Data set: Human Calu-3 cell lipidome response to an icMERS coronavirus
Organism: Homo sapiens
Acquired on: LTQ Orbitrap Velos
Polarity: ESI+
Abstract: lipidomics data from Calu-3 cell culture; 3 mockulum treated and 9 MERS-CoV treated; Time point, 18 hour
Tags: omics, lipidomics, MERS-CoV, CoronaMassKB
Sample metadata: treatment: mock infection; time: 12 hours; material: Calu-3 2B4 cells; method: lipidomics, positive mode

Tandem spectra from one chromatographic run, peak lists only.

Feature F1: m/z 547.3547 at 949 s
# HIGH, 30-100%
530.435
# MID, 5-30%
487.435, 505.334, 529.418
# LOW, 0-5%
207.949

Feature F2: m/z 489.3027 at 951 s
# HIGH, 30-100%
376.176, 377.178
# MID, 5-30%
210.110, 319.110, 320.113, 321.116, 359.141, 375.173, 415.203, 433.243
# LOW, 0-5%
264.051, 303.078

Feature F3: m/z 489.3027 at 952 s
# HIGH, 30-100%
433.221
# MID, 5-30%
376.150, 377.152, 432.215, 471.266
# LOW, 0-5%
431.388, 489.302

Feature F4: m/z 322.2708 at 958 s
# HIGH, 30-100%
304.215, 305.202
# MID, 5-30%
156.057, 198.147, 224.233, 235.176, 238.222, 262.235, 264.834, 266.119, 276.261, 286.292, 287.238
# LOW, 0-5%
123.062, 207.116, 236.204, 246.156, 303.262

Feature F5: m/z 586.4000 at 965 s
# HIGH, 30-100%
487.376, 526.363, 568.553
# MID, 5-30%
431.279, 525.336, 527.400, 528.507, 530.491, 544.426, 545.318, 550.394, 551.592, 563.328, 569.499
# LOW, 0-5%
387.396, 432.407, 531.366, 571.674

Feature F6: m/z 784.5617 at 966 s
# HIGH, 30-100%
298.237, 728.559, 766.563
# MID, 5-30%
263.209, 280.218, 281.211, 487.352
# LOW, 0-5%
245.193, 765.363

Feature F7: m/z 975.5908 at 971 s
# HIGH, 30-100%
375.187, 376.170, 431.236, 432.278, 487.373, 488.342, 489.312
# MID, 5-30%
263.027, 319.095, 320.118, 377.157, 433.257
# LOW, 0-5%
263.990, 486.744

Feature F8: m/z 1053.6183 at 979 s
# HIGH, 30-100%
485.264, 531.361, 546.360, 993.608, 1018.575, 1035.492
# MID, 5-30%
509.503, 567.568, 913.842, 941.394, 953.727, 968.792, 995.497, 997.381, 1010.222, 1011.691, 1023.912, 1044.776

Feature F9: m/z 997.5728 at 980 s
# HIGH, 30-100%
509.376, 510.263, 511.277, 827.713, 857.743, 912.546, 915.814, 967.380, 980.208, 980.860
# MID, 5-30%
489.517, 772.711, 856.717, 899.673, 911.555, 938.305, 940.077, 953.562

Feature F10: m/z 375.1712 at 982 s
# HIGH, 30-100%
319.110, 375.172
# MID, 5-30%
263.047

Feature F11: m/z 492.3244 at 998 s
# HIGH, 30-100%
475.299
# MID, 5-30%
195.003, 380.312, 474.336, 483.982
# LOW, 0-5%
475.956

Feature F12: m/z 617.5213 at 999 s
# HIGH, 30-100%
320.353, 557.576, 559.428, 599.412, 600.416
# MID, 5-30%
261.165, 291.237, 295.238, 443.777, 470.528, 491.405, 498.596, 517.629, 520.624, 531.248, 532.341, 543.454, 553.659

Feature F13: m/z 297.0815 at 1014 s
# HIGH, 30-100%
279.194, 280.170, 281.007
# MID, 5-30%
137.004, 151.144, 165.026, 219.125, 234.272, 251.104, 261.235, 262.193
# LOW, 0-5%
169.131, 179.081, 195.166, 237.135, 241.134, 244.152, 278.217

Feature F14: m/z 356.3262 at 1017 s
# HIGH, 30-100%
268.203, 297.223, 320.332, 338.329, 339.247
# MID, 5-30%
168.792, 180.903, 185.098, 251.100, 256.281, 258.030, 269.222, 282.266, 294.195, 296.275, 300.274, 313.203, 328.297

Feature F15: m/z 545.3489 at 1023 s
# HIGH, 30-100%
459.387, 485.323, 527.372, 528.293
# MID, 5-30%
184.103, 255.143, 282.216, 441.361, 460.213, 461.063, 463.380, 486.088, 487.124, 500.471, 503.285, 509.553, 510.406, 526.574

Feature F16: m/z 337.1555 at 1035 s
# HIGH, 30-100%
319.274
# MID, 5-30%
123.092, 209.169, 225.093, 245.261, 263.146, 277.251, 279.309, 281.215, 291.227, 295.200, 301.253
# LOW, 0-5%
109.105, 167.027, 195.041, 259.168, 265.138, 320.361

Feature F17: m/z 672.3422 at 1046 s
# HIGH, 30-100%
617.292, 654.309, 655.555
# MID, 5-30%
289.259, 329.273, 432.253, 459.369, 479.439, 552.374, 561.043, 567.754, 587.237, 588.229, 611.413, 612.411, 614.418, 636.284, 663.581

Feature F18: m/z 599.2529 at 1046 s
# HIGH, 30-100%
313.120, 543.191, 599.253
# MID, 5-30%
181.026, 184.073, 283.109, 369.183, 487.128
# LOW, 0-5%
227.047

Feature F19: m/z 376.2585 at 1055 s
# HIGH, 30-100%
293.178, 319.132, 320.156, 358.271, 359.196
# MID, 5-30%
209.118, 239.107, 264.168, 291.128, 292.157, 302.209, 316.239, 318.223, 321.105, 334.216, 340.236, 341.164, 357.191

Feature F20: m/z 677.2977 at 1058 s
# HIGH, 30-100%
677.298
# LOW, 0-5%
134.172, 160.972, 215.747, 400.752, 423.066, 428.993, 465.144, 473.267, 475.316, 518.619, 543.269, 621.232

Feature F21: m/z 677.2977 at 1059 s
# HIGH, 30-100%
564.595, 565.552, 592.349, 617.551, 619.516, 621.436, 633.201, 659.765, 660.594
# MID, 5-30%
348.433, 471.278, 537.324, 538.636, 556.458, 579.288, 593.483, 630.663, 659.141

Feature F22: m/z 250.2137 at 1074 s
# HIGH, 30-100%
250.215
# LOW, 0-5%
109.101, 162.099, 165.090, 176.116, 195.961, 204.139, 208.073, 232.133, 233.190

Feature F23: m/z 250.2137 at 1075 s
# HIGH, 30-100%
232.071, 233.107
# MID, 5-30%
81.063, 107.984, 109.109, 138.012, 147.920, 152.046, 165.069, 166.060, 176.091, 177.106, 179.039, 180.172, 206.157, 208.201, 215.150, 222.125

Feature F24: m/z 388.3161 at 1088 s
# HIGH, 30-100%
269.248, 388.317
# MID, 5-30%
96.965, 128.953, 133.086, 160.063, 174.196, 217.826, 225.082, 341.743

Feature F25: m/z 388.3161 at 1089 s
# HIGH, 30-100%
370.304, 371.269
# MID, 5-30%
269.206, 315.130, 328.278, 329.265, 331.074, 332.161, 343.354, 344.848, 347.269, 353.237, 379.852
# LOW, 0-5%
290.289, 325.187, 330.133, 333.175, 352.388

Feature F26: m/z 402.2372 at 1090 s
# HIGH, 30-100%
318.196, 342.323, 384.359, 385.320
# MID, 5-30%
240.236, 283.352, 307.297, 319.128, 333.130, 339.206, 341.293, 343.238, 346.257, 347.221, 357.322, 366.351, 374.312, 383.366

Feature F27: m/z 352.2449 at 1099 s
# HIGH, 30-100%
194.018, 292.095, 306.193, 334.239, 335.295
# MID, 5-30%
150.105, 151.063, 164.006, 165.012, 192.035, 193.100, 210.056, 270.328, 293.250, 310.222, 316.247, 324.332, 350.207

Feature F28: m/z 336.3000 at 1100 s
# HIGH, 30-100%
318.323, 319.235, 336.297
# MID, 5-30%
123.022, 151.165, 194.096, 204.180, 206.160, 208.202, 252.152, 276.275, 280.156, 281.144, 290.275, 292.322, 294.113, 304.374, 313.299

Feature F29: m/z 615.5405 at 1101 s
# HIGH, 30-100%
476.466, 503.497
# MID, 5-30%
460.462, 502.486, 504.488
# LOW, 0-5%
140.052, 364.308, 475.528, 477.491

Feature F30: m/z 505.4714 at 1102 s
# HIGH, 30-100%
364.293
# MID, 5-30%
94.030, 146.966, 238.024, 243.184, 344.798, 376.175, 409.874, 410.744, 432.234
